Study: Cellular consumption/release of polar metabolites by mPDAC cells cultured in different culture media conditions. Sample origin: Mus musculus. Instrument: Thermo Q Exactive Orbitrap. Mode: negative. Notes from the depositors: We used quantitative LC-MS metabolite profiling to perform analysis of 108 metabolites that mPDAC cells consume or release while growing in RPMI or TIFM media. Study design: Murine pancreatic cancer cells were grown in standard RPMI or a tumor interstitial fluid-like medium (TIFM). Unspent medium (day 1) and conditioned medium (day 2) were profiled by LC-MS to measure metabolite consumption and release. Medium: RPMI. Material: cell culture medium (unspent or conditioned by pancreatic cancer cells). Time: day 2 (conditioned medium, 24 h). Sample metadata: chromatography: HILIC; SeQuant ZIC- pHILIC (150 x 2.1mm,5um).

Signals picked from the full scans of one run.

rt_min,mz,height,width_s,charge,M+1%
5.61,181.052,6.1e4,16,-,-
5.61,499.153,2.9e4,64,-,-
5.61,668.029,2.2e4,6,-,-
5.63,208.063,6.5e4,18,-,-
5.67,382.030,3.1e4,17,-,-
5.69,142.918,2.5e4,34,-,-
5.69,314.125,2.3e4,19,-,-
5.71,178.019,9.3e4,18,-,-
5.71,209.117,6.4e4,17,-,-
5.71,423.956,2.5e4,6,-,-
5.71,340.996,2.0e4,40,-,-
5.71,244.061,1.9e4,16,-,-
5.73,400.017,3.6e4,12,-,-
5.73,351.986,2.8e4,18,-,-
5.75,91.041,9.3e4,20,-,-
5.75,210.933,4.4e4,26,-,-
5.75,485.137,3.8e4,53,-,-
5.75,333.015,2.8e4,14,-,-
5.77,466.109,1.5e5,24,1,20
5.77,196.905,1.0e5,153,-,-
5.77,517.041,7.5e4,22,1,30
5.77,119.051,6.9e4,13,-,-
5.77,74.024,5.9e4,13,-,-
5.77,474.095,4.7e4,20,1,20
5.77,93.047,2.5e4,12,-,-
5.77,334.011,1.9e4,12,-,-
5.79,170.998,2.3e5,142,-,-
5.79,76.971,1.6e5,25,-,-
5.79,350.863,1.2e5,41,-,-
5.79,254.884,1.0e5,128,-,-
5.79,411.093,1.0e5,75,1,22
5.79,202.110,9.9e4,24,1,16
5.79,208.936,8.4e4,30,-,-
5.79,274.883,6.3e4,137,-,-
5.79,147.069,5.6e4,14,-,-
5.79,163.064,3.0e4,14,-,-
5.79,176.897,1.9e4,62,-,-
5.79,286.914,1.9e4,8,-,-
5.81,332.014,2.0e5,18,-,-
5.81,192.913,1.2e5,151,-,-
5.81,158.047,1.2e5,18,-,-
5.81,171.034,4.3e4,23,2,23
5.81,198.026,3.1e4,14,-,-
5.81,428.841,2.9e4,18,-,-
5.81,144.031,2.7e4,20,-,-
5.81,398.876,2.5e4,19,-,-
5.81,242.105,2.4e4,19,-,-
5.81,332.862,2.3e4,30,-,-
5.83,131.037,1.2e5,17,-,-
5.83,252.886,1.0e5,112,-,-
5.83,174.956,7.9e4,71,-,-
5.83,337.031,4.7e4,16,-,-
5.83,106.051,4.5e4,17,-,-
5.83,414.879,3.8e4,42,1,27
5.83,233.926,3.1e4,29,-,-
5.83,196.912,3.0e4,147,-,-
5.83,409.992,2.8e4,8,-,-
5.83,174.964,2.3e4,30,-,-
5.83,396.117,2.2e4,20,-,-
5.83,127.949,1.9e4,23,-,-
5.83,471.122,1.9e4,37,-,-
5.85,226.085,3.8e4,12,-,-
5.85,638.007,3.0e4,19,-,-
5.85,127.024,2.9e4,10,-,-
5.85,292.894,2.4e4,25,-,-
5.85,104.004,2.1e4,24,-,-
5.85,513.168,2.0e4,42,-,-
5.85,330.864,1.9e4,48,-,-
5.87,94.984,4.4e4,20,-,-
5.87,270.891,3.7e4,116,-,-
5.87,423.996,3.0e4,7,-,-
5.89,273.885,1.4e5,147,-,-
5.89,115.004,2.9e4,14,-,-
5.89,553.797,2.2e4,6,-,-
5.89,221.156,1.9e4,30,-,-
5.91,154.949,9.4e4,71,-,-
5.91,80.917,3.6e4,47,-,-
5.91,314.016,2.8e4,11,-,-
5.91,362.061,2.4e4,12,-,-
5.91,474.846,2.3e4,40,-,-
5.91,311.904,2.0e4,31,-,-
5.91,194.917,2.0e4,10,-,-
5.93,232.927,1.6e5,56,-,-
5.93,173.959,1.3e5,70,-,-
5.93,344.079,6.1e4,26,-,-
5.93,310.905,5.7e4,34,-,-
5.93,234.923,2.2e4,17,-,-
5.93,440.876,1.9e4,11,-,-
5.95,135.946,6.6e4,140,-,-
5.95,188.094,5.3e4,54,-,-
5.95,138.971,3.0e4,32,-,-
5.95,162.031,2.5e4,19,-,-
5.97,76.971,1.6e5,8,-,-
5.97,336.901,1.0e5,141,-,-
5.97,351.863,3.5e4,31,-,-
5.97,668.087,1.9e4,17,-,-
6.01,205.073,2.7e4,12,-,-
6.01,133.925,2.4e4,5,-,-
6.03,156.965,1.0e5,12,-,-
6.03,637.996,4.6e4,11,-,-
6.03,382.033,2.8e4,11,-,-
6.03,149.065,1.9e4,13,-,-
6.05,351.966,2.9e4,7,-,-
6.07,103.016,2.2e5,14,-,-
6.07,273.987,1.3e5,12,-,-
6.07,444.944,1.1e5,12,-,-
6.07,269.981,1.0e5,11,-,-
6.07,92.029,7.9e4,27,-,-
6.07,122.969,7.1e4,234,-,-
6.07,166.083,6.3e4,21,-,-
6.07,237.007,3.5e4,11,-,-
6.07,443.948,2.4e4,11,-,-
6.09,291.998,1.6e5,13,-,-
6.09,287.992,1.3e5,13,-,-
6.09,369.976,1.0e5,11,-,-
6.09,348.956,8.5e4,11,-,-
6.09,262.991,6.9e4,8,-,-
6.09,365.970,6.5e4,12,-,-
6.09,190.060,5.8e4,13,-,-
6.09,553.738,4.8e4,6,-,-
6.09,217.113,4.4e4,9,-,-
6.09,160.063,3.7e4,14,-,-
6.11,89.002,7.4e4,13,-,-
6.11,258.923,6.6e4,62,-,-
6.11,161.047,5.3e4,35,-,-
6.11,184.704,3.9e4,6,-,-
6.11,272.991,3.9e4,8,-,-
6.11,147.031,3.6e4,21,-,-
6.11,271.977,3.5e4,10,-,-
6.11,250.853,3.2e4,12,-,-
6.11,72.690,3.1e4,20,-,-
6.11,134.974,2.9e4,22,-,-
6.11,74.219,2.7e4,9,-,-
6.13,89.031,2.0e5,14,-,-
6.13,291.002,5.5e4,12,-,-
6.13,92.058,4.0e4,8,-,-
6.13,283.166,4.0e4,11,-,-
6.13,88.005,3.9e4,6,-,-
6.13,167.059,3.7e4,9,-,-
6.13,115.965,3.6e4,8,-,-
6.13,173.091,3.4e4,19,-,-
6.15,211.010,2.3e5,19,-,-
6.15,89.012,2.0e5,6,-,-
6.15,89.034,1.9e5,12,-,-
6.15,92.043,1.6e5,4,-,-
6.15,92.026,1.3e5,7,-,-
6.15,89.038,1.3e5,8,-,-
6.15,136.108,1.0e5,13,-,-
6.15,92.022,7.8e4,13,-,-
6.15,166.959,7.5e4,17,-,-
6.15,210.014,6.6e4,16,-,-
6.15,464.109,6.2e4,12,-,-
6.15,159.443,5.8e4,19,-,-
6.15,196.010,5.7e4,14,-,-
6.15,226.077,5.5e4,14,-,-
6.15,93.040,5.4e4,18,-,-
6.15,312.353,4.0e4,9,-,-
6.15,188.418,3.8e4,18,-,-
6.15,74.202,3.7e4,8,-,-
6.15,340.570,3.6e4,11,-,-
6.15,245.158,3.0e4,8,-,-
6.15,74.221,2.5e4,20,-,-
6.17,159.500,1.1e5,16,-,-
6.17,424.001,1.1e5,9,-,-
6.17,423.939,6.6e4,17,-,-
6.17,350.361,5.7e4,15,-,-
6.17,195.068,5.4e4,9,-,-
6.17,523.373,5.3e4,17,-,-
6.17,92.046,5.0e4,17,-,-
6.17,216.295,4.9e4,18,-,-
6.17,211.733,4.7e4,11,-,-
6.17,86.160,4.6e4,19,-,-
6.17,256.744,4.4e4,17,-,-
6.17,411.498,4.4e4,9,-,-
6.17,260.731,4.3e4,8,-,-
6.17,128.692,4.2e4,18,-,-
6.17,506.352,3.9e4,17,-,-
6.17,85.195,3.9e4,9,-,-
6.17,82.637,3.7e4,19,-,-
6.17,667.510,3.7e4,11,-,-
6.17,115.971,3.5e4,15,-,-
6.17,271.321,3.4e4,21,-,-
6.17,143.302,3.4e4,9,-,-
6.17,138.022,3.3e4,17,-,-
6.17,71.795,3.3e4,15,-,-
6.17,85.190,3.1e4,19,-,-
6.17,84.870,2.9e4,14,-,-
6.17,80.490,2.3e4,9,-,-
6.19,118.032,1.9e5,17,-,-
6.19,114.025,1.4e5,18,-,-
6.19,130.083,1.3e5,14,-,-
6.19,179.058,1.1e5,13,-,-
6.19,214.020,7.6e4,17,-,-
6.19,159.560,6.3e4,21,-,-
6.19,287.175,5.1e4,15,-,-
6.19,135.046,5.1e4,18,-,-
6.19,294.404,4.7e4,14,-,-
6.19,85.251,4.4e4,19,-,-
6.19,158.589,4.3e4,15,-,-
6.19,162.539,4.1e4,18,-,-
